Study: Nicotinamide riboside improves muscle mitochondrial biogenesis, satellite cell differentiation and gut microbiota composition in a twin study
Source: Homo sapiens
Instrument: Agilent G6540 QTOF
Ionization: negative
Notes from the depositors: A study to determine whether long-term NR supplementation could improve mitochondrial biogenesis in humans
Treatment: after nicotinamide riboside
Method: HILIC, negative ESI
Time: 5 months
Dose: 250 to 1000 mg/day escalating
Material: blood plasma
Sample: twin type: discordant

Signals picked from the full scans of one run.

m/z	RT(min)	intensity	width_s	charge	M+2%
289.067	1.58	4.8e3	3	-	-
89.024	1.58	3.8e3	4	-	-
279.038	1.58	3.6e3	4	-	-
450.987	1.67	2.2e3	10	-	-
524.278	1.81	7.7e3	4	1	15
342.987	1.82	2.1e3	26	-	-
500.278	1.85	7.9e3	4	1	-
228.037	1.86	4.3e3	21	-	-
480.310	1.88	3.4e3	4	-	-
318.986	1.88	2.8e3	84	-	-
185.032	1.89	3.9e3	19	-	-
478.294	1.92	5.6e3	4	1	-
506.991	1.96	2.1e3	40	-	-
336.990	1.97	2.1e3	12	-	-
476.278	1.98	9.5e3	4	1	-
263.104	1.98	6.3e3	4	-	-
452.278	2.02	3.8e3	6	-	-
296.997	2.05	2.1e3	7	-	-
440.990	2.11	2.2e3	7	-	-
182.032	2.12	5.9e3	5	-	-
1033.989	2.14	2.1e3	60	-	-
456.990	2.25	2.4e3	12	-	-
424.990	2.36	2.3e3	89	-	-
318.989	2.38	2.4e3	6	-	-
244.988	2.48	2.8e3	83	-	-
209.067	2.51	1.7e4	4	1	-
199.038	2.51	5.5e3	5	-	-
201.035	2.51	2.6e3	4	-	-
418.991	2.51	2.4e3	52	-	-
885.549	2.51	2.4e3	5	1	-
468.991	2.52	2.5e3	53	-	-
426.990	2.52	2.1e3	35	-	-
314.990	2.55	2.5e3	52	-	-
344.987	2.55	2.2e3	31	-	-
342.988	2.56	2.1e3	21	-	-
228.037	2.64	4.4e3	17	-	-
342.029	2.64	2.1e3	15	-	-
268.987	2.66	2.8e3	95	-	-
302.989	2.69	2.1e3	24	-	-
294.986	2.77	2.4e3	13	-	-
256.987	2.79	2.2e3	45	-	-
294.983	3.00	2.1e3	7	-	-
612.998	3.01	2.1e3	26	-	-
374.988	3.13	2.4e3	5	-	-
196.948	3.15	2.3e3	5	-	-
548.766	3.17	5.4e3	6	-	-
884.612	3.17	4.4e3	5	-	-
632.727	3.17	4.4e3	6	1	56
464.805	3.17	4.3e3	6	-	-
716.689	3.17	4.2e3	6	1	74
1052.533	3.17	2.7e3	4	1	108
800.649	3.18	4.8e3	5	1	60
968.572	3.18	3.0e3	5	1	97
1138.494	3.18	3.0e3	4	-	-
550.764	3.18	2.4e3	6	-	-
1136.494	3.18	2.1e3	4	1	-
886.610	3.19	3.3e3	5	1	30
296.882	3.21	9.4e3	6	-	-
380.844	3.21	6.9e3	6	1	28
298.881	3.21	2.3e3	6	-	-
128.960	3.22	6.2e4	5	1	9
212.921	3.22	3.7e3	6	-	-
118.931	3.25	5.4e3	2	-	-
1004.078	3.27	2.8e3	4	-	-
1002.079	3.27	2.3e3	3	-	-
108.902	3.28	1.4e4	13	-	-
110.899	3.28	1.2e4	12	-	-
1006.075	3.28	2.5e3	4	-	-
112.897	3.29	2.4e3	11	-	-
955.973	3.35	3.1e3	13	-	-
334.694	3.35	2.6e3	15	-	-
258.764	3.37	2.7e3	13	-	-
400.997	3.37	2.6e3	7	-	-
482.558	3.37	2.1e3	13	-	-
1004.077	3.38	2.6e3	6	-	-
556.491	3.38	2.3e3	12	2	-
368.988	3.38	2.3e3	48	-	-
94.925	3.39	4.9e3	9	-	-
332.696	3.39	3.0e3	13	-	-
132.868	3.39	2.9e3	13	-	-
302.989	3.39	2.6e3	31	-	-
92.928	3.40	6.2e3	12	-	-
160.842	3.40	4.9e3	16	-	-
162.839	3.40	4.6e3	17	-	-
386.991	3.40	2.4e3	18	-	-
134.865	3.41	2.8e3	13	-	-
448.998	3.41	2.1e3	7	-	-
632.997	3.41	2.1e3	41	-	-
306.997	3.44	2.1e3	8	-	-
376.989	3.46	2.9e3	75	-	-
400.991	3.48	2.3e3	31	-	-
374.990	3.62	2.7e3	73	-	-
256.987	3.62	2.1e3	53	-	-
344.987	3.65	2.4e3	21	-	-
316.991	3.71	2.3e3	33	-	-
243.062	3.72	5.9e3	6	-	-
458.991	3.72	2.3e3	47	-	-
308.997	3.74	2.6e3	75	-	-
318.984	3.75	2.4e3	7	-	-
294.986	3.78	2.4e3	56	-	-
318.987	3.84	2.6e3	75	-	-
468.990	3.88	2.1e3	41	-	-
386.990	3.97	2.2e3	45	-	-
326.990	4.00	3.0e3	74	-	-
344.985	4.00	2.4e3	9	-	-
354.990	4.03	2.4e3	23	-	-
162.983	4.04	2.5e3	62	-	-
966.001	4.05	1.4e4	72	1	7
186.104	4.06	2.8e3	65	-	-
604.997	4.07	2.1e3	57	-	-
342.988	4.18	2.3e3	61	-	-
662.998	4.19	2.1e3	73	-	-
412.991	4.19	2.1e3	18	-	-
203.083	4.22	2.9e3	4	-	-
194.989	4.22	2.8e3	67	-	-
366.997	4.22	2.2e3	21	-	-
344.989	4.23	2.2e3	14	-	-
314.991	4.25	2.3e3	75	-	-
244.988	4.42	3.1e3	61	-	-
128.035	4.46	6.7e3	4	-	-
294.986	4.46	2.9e3	13	-	-
344.984	4.51	2.4e3	6	-	-
316.948	4.60	2.0e4	7	1	-
452.923	4.60	1.2e4	10	-	-
520.910	4.60	1.1e4	13	1	-
112.986	4.61	1.2e5	7	1	1
248.961	4.61	2.7e4	7	1	-
180.973	4.61	1.4e4	8	1	-
384.935	4.61	1.4e4	8	1	-
1132.796	4.66	2.7e3	10	-	-
1268.771	4.67	2.2e3	9	1	-
656.885	4.68	6.1e3	13	-	-
1200.784	4.68	2.9e3	9	-	-
724.872	4.69	5.7e3	12	1	-
792.859	4.69	5.1e3	12	1	-
860.847	4.69	3.9e3	12	1	-
928.834	4.69	3.4e3	10	1	-
996.821	4.69	3.1e3	10	-	-
1064.808	4.69	2.9e3	10	-	-
588.898	4.70	9.7e3	13	1	-
268.987	4.86	2.4e3	29	-	-
167.021	4.94	2.6e4	4	1	-
335.049	4.94	1.6e4	2	1	-
206.104	5.00	2.9e3	3	-	-
308.998	5.03	2.2e3	3	-	-
350.991	5.04	2.3e3	24	-	-
367.106	5.26	8.8e3	14	-	-
366.109	5.26	2.7e3	6	-	-
368.991	5.26	2.3e3	20	-	-
360.129	5.26	2.3e3	2	-	-
244.988	5.27	3.4e3	53	-	-
217.030	5.29	1.4e4	19	-	-
180.988	5.30	2.1e3	35	-	-
264.072	5.31	4.9e3	15	-	-
216.036	5.31	3.6e3	18	-	-
59.014	5.31	3.1e3	11	-	-
230.987	5.31	2.7e3	25	-	-
143.035	5.31	2.5e3	15	-	-
293.049	5.32	6.5e4	18	1	-
194.989	5.32	4.0e3	39	-	-
394.982	5.32	2.7e3	21	-	-
258.999	5.32	2.3e3	23	-	-
179.056	5.33	5.6e4	15	-	-
225.062	5.33	3.0e4	15	1	-
119.035	5.33	7.5e3	15	-	-
84.009	5.33	3.4e3	17	-	-
71.014	5.33	2.3e3	16	-	-
112.986	5.34	1.0e5	21	-	-
89.024	5.34	1.0e4	15	-	-
161.046	5.35	6.7e3	14	-	-
180.060	5.36	4.6e3	15	-	-
275.058	5.37	2.8e3	17	-	-
101.024	5.37	2.3e3	15	-	-
162.983	5.38	3.3e3	24	-	-
294.985	5.38	2.7e3	53	-	-
318.987	5.38	2.2e3	112	-	-
113.989	5.39	2.7e3	19	-	-
192.990	5.39	2.1e3	18	-	-
268.987	5.41	2.5e3	50	-	-
344.984	5.42	2.9e3	37	-	-
308.997	5.42	2.9e3	32	-	-
215.033	5.43	4.4e4	19	-	-
376.988	5.44	2.4e3	88	-	-
124.007	5.51	1.2e4	2	-	-
271.004	5.51	4.9e3	2	-	-
259.982	5.52	2.6e3	4	-	-
384.936	5.62	2.4e3	4	-	-
180.974	5.63	3.9e3	3	-	-
316.948	5.63	3.3e3	3	-	-
520.910	5.63	2.6e3	2	-	-
452.923	5.63	2.4e3	2	-	-
588.897	5.63	2.4e3	2	-	-
374.989	5.69	2.2e3	42	-	-
294.987	5.89	2.2e3	17	-	-
374.990	5.92	2.2e3	63	-	-
118.051	5.94	6.1e3	3	-	-
186.038	5.94	2.2e3	2	-	-
170.991	6.06	3.8e3	12	-	-
145.062	6.26	5.3e4	3	1	-
313.113	6.26	6.8e3	3	-	-
213.049	6.26	3.5e3	4	-	-
381.100	6.26	2.7e3	2	-	-
187.942	6.30	2.5e3	20	-	-
231.932	6.31	7.3e3	23	-	-
104.035	6.32	3.1e3	2	-	-
1033.990	6.35	3.2e3	26	-	-
711.988	6.38	2.1e3	9	-	-
691.010	6.40	1.1e4	6	1	-
690.004	6.40	6.7e3	6	-	-
1037.019	6.40	5.8e3	5	1	17
1036.013	6.40	4.0e3	5	-	-
689.001	6.40	3.8e3	6	-	-
342.000	6.40	3.8e3	6	-	-
366.987	6.40	3.1e3	18	-	-
1059.002	6.40	3.0e3	7	1	-
1383.027	6.40	2.6e3	4	1	-
1035.010	6.40	2.2e3	4	-	-
138.985	6.45	6.2e3	9	-	-
254.987	6.50	2.1e3	4	-	-
174.089	6.51	3.2e3	2	-	-
146.045	6.51	2.1e3	4	-	-
215.067	6.70	2.6e3	4	-	-
154.062	6.94	8.4e3	5	1	-
173.104	7.11	3.7e3	3	-	-
162.839	7.54	3.1e3	9	-	-
158.979	7.56	2.7e3	6	-	-
160.842	7.57	3.3e3	8	-	-
347.000	7.66	3.0e3	2	-	-
196.925	7.92	4.1e3	2	-	-
194.928	7.93	4.3e4	3	-	-
96.960	7.93	1.6e4	4	-	-
216.910	7.93	3.7e3	4	-	-
434.872	8.10	4.1e3	4	-	-
174.956	8.11	6.4e3	8	-	-
304.914	8.11	4.8e3	6	-	-
538.830	8.11	2.2e3	4	-	-
162.839	8.18	2.6e3	19	-	-
160.842	8.21	2.8e3	20	-	-
376.968	8.37	6.0e3	2	1	-
244.987	9.10	2.2e3	10	-	-
308.999	9.62	2.1e3	4	-	-
102.976	10.40	2.6e3	45	-	-
180.975	10.63	2.3e3	20	-	-
944.944	10.72	3.7e3	6	1	-
994.940	10.77	3.4e3	7	-	-
390.991	10.92	2.3e3	6	-	-
308.997	10.97	2.3e3	23	-	-
386.991	10.99	2.1e3	27	-	-
444.987	11.07	2.1e3	42	-	-
350.991	11.08	2.8e3	21	-	-
352.988	11.11	2.5e3	13	-	-
258.997	11.11	2.1e3	17	-	-
368.988	11.12	2.3e3	11	-	-
366.990	11.12	2.1e3	26	-	-
468.991	11.13	2.5e3	16	-	-
594.990	11.13	2.4e3	23	-	-
550.997	11.14	2.2e3	13	-	-
336.988	11.16	2.1e3	4	-	-
494.990	11.16	2.1e3	21	-	-
412.991	11.16	2.1e3	28	-	-
324.990	11.17	2.8e3	13	-	-
582.990	11.17	2.3e3	11	-	-
244.988	11.18	4.7e3	43	-	-
392.988	11.21	2.5e3	52	-	-
426.989	11.21	2.5e3	31	-	-
536.998	11.22	2.1e3	32	-	-
380.989	11.23	2.1e3	23	-	-
400.991	11.24	3.2e3	89	-	-
404.998	11.24	2.1e3	7	-	-
692.998	11.25	2.1e3	54	-	-
230.989	11.26	2.3e3	76	-	-
258.998	11.29	2.1e3	39	-	-
394.986	11.30	2.8e3	40	-	-
354.990	11.30	2.1e3	6	-	-
342.989	11.32	2.8e3	20	-	-
418.990	11.32	2.7e3	39	-	-
410.990	11.36	2.3e3	21	-	-
636.997	11.39	2.3e3	48	-	-
386.991	11.41	2.6e3	49	-	-
662.998	11.44	2.3e3	84	-	-
434.991	11.46	2.6e3	26	-	-
362.990	11.47	2.5e3	33	-	-
596.997	11.48	2.5e3	21	-	-
426.991	11.48	2.3e3	10	-	-
334.988	11.53	2.3e3	33	-	-
426.989	11.53	2.3e3	46	-	-
336.990	11.53	2.3e3	32	-	-
472.998	11.55	2.5e3	6	-	-
356.990	11.56	2.6e3	9	-	-
364.990	11.56	2.4e3	13	-	-
280.987	11.56	2.1e3	23	-	-
616.998	11.63	2.4e3	19	-	-
496.998	11.64	2.3e3	10	-	-
244.989	11.67	3.4e3	5	-	-
434.997	11.67	2.4e3	8	-	-
480.997	11.67	2.1e3	7	-	-
334.991	11.69	2.7e3	10	-	-
428.991	11.70	2.6e3	35	-	-
368.991	11.78	2.2e3	6	-	-
312.991	11.80	2.1e3	62	-	-
446.990	11.82	2.4e3	12	-	-
564.991	11.84	2.1e3	6	-	-
318.986	11.85	3.3e3	73	-	-
674.997	11.85	2.1e3	86	-	-
636.998	11.90	2.2e3	29	-	-
390.991	11.92	2.7e3	2	-	-
332.997	11.93	2.6e3	15	-	-
336.990	11.93	2.3e3	17	-	-
334.987	11.94	2.3e3	9	-	-
370.997	12.02	2.4e3	5	-	-
582.998	12.06	2.7e3	2	-	-
398.991	12.08	2.1e3	4	-	-
434.991	12.10	3.0e3	7	-	-
620.997	12.12	2.1e3	5	-	-
706.999	12.12	2.1e3	89	-	-
392.988	12.13	2.6e3	32	-	-
366.989	12.13	2.3e3	6	-	-
678.997	12.18	2.2e3	35	-	-
698.998	12.19	2.1e3	41	-	-
336.991	12.20	2.5e3	23	-	-
334.991	12.20	2.2e3	16	-	-
340.998	12.26	2.5e3	7	-	-
356.990	12.26	2.4e3	6	-	-
368.986	12.30	3.0e3	6	-	-
340.997	12.37	2.3e3	6	-	-
226.989	12.39	2.2e3	4	-	-
